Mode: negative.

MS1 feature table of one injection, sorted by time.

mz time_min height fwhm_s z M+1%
506.607 0.12 3.1e1 6 - -
447.675 0.12 2.6e1 13 - -
296.789 0.15 2.9e1 10 - -
217.823 0.15 1.7e1 4 - -
454.660 0.17 1.8e1 9 - -
237.868 0.17 1.1e1 6 - -
535.699 0.19 2.1e1 10 - -
394.819 0.19 2.0e1 9 - -
306.862 0.19 1.9e1 10 - -
292.789 0.19 1.6e1 8 - -
440.679 0.20 2.2e1 10 - -
392.818 0.20 2.1e1 12 - -
242.858 0.20 1.8e1 11 - -
357.706 0.22 2.0e1 7 - -
591.557 0.22 1.2e1 9 - -
238.861 0.24 2.2e1 12 - -
410.691 0.24 1.6e1 7 - -
192.884 0.24 1.1e1 8 - -
318.755 0.25 2.1e1 9 - -
218.825 0.25 1.9e1 9 - -
667.580 0.25 1.3e1 13 - -
518.593 0.25 1.0e1 9 - -
102.946 0.27 1.6e1 12 - -
453.658 0.29 1.7e1 11 - -
237.864 0.29 1.2e1 10 - -
438.677 0.31 2.5e1 7 - -
358.712 0.31 2.5e1 12 - -
316.767 0.31 1.7e1 9 - -
405.711 0.31 1.3e1 10 - -
511.605 0.32 1.7e1 11 - -
407.692 0.32 1.0e1 12 - -
360.708 0.34 3.5e1 16 - -
442.666 0.34 2.0e1 12 - -
451.744 0.34 1.6e1 9 - -
592.645 0.34 1.2e1 10 - -
220.821 0.37 2.5e1 24 - -
143.893 0.37 2.4e1 19 - -
216.822 0.37 2.0e1 7 - -
391.814 0.37 1.7e1 8 - -
450.656 0.39 2.9e1 11 - -
446.669 0.39 2.8e1 9 - -
247.931 0.39 2.4e1 22 - -
294.789 0.39 1.8e1 10 - -
163.885 0.39 1.8e1 9 - -
672.539 0.39 1.7e1 17 - -
148.895 0.39 1.6e1 15 - -
116.924 0.39 9.1e0 14 - -
359.711 0.41 3.3e1 18 - -
218.823 0.41 2.2e1 20 - -
503.611 0.41 1.5e1 8 - -
430.662 0.41 1.4e1 11 - -
274.795 0.41 1.2e1 10 - -
296.785 0.43 3.0e1 9 - -
392.818 0.43 2.2e1 9 - -
148.899 0.43 2.1e1 12 - -
558.633 0.43 1.8e1 12 - -
297.797 0.43 1.8e1 9 - -
145.892 0.44 1.9e1 16 - -
371.712 0.44 1.7e1 9 - -
219.819 0.44 1.5e1 8 - -
784.465 0.44 1.1e1 9 - -
394.825 0.46 2.5e1 9 - -
454.662 0.46 1.9e1 10 - -
455.667 0.46 1.0e1 7 - -
239.869 0.46 9.3e0 8 - -
368.728 0.48 2.0e1 13 - -
437.662 0.48 1.9e1 16 - -
401.804 0.48 1.4e1 7 - -
433.664 0.48 1.3e1 11 - -
102.936 0.49 1.7e1 11 - -
270.858 0.51 2.4e1 26 - -
496.719 0.51 1.6e1 15 - -
236.860 0.51 1.4e1 11 - -
237.867 0.51 1.2e1 7 - -
445.673 0.53 2.6e1 26 - -
416.685 0.53 1.7e1 7 - -
439.657 0.53 1.5e1 10 - -
142.894 0.54 2.0e1 5 - -
429.793 0.54 1.9e1 21 - -
273.783 0.54 1.3e1 12 - -
390.814 0.56 3.0e1 15 - -
443.698 0.56 2.3e1 7 - -
414.754 0.56 1.7e1 10 - -
585.556 0.56 1.1e1 10 - -
533.703 0.58 2.0e1 15 - -
246.851 0.58 1.6e1 5 - -
635.544 0.58 1.5e1 6 - -
192.883 0.58 1.2e1 10 - -
394.819 0.60 1.9e1 8 - -
357.714 0.60 1.8e1 8 - -
613.620 0.60 1.1e1 7 - -
521.666 0.61 1.8e1 7 - -
401.795 0.61 1.6e1 7 - -
238.863 0.61 1.5e1 10 - -
506.705 0.63 1.0e1 14 - -
144.893 0.65 2.9e1 13 - -
260.821 0.65 1.0e1 6 - -
652.480 0.65 8.1e0 4 - -
286.901 0.97 3.3e1 11 - -
344.926 0.99 3.5e1 5 - -
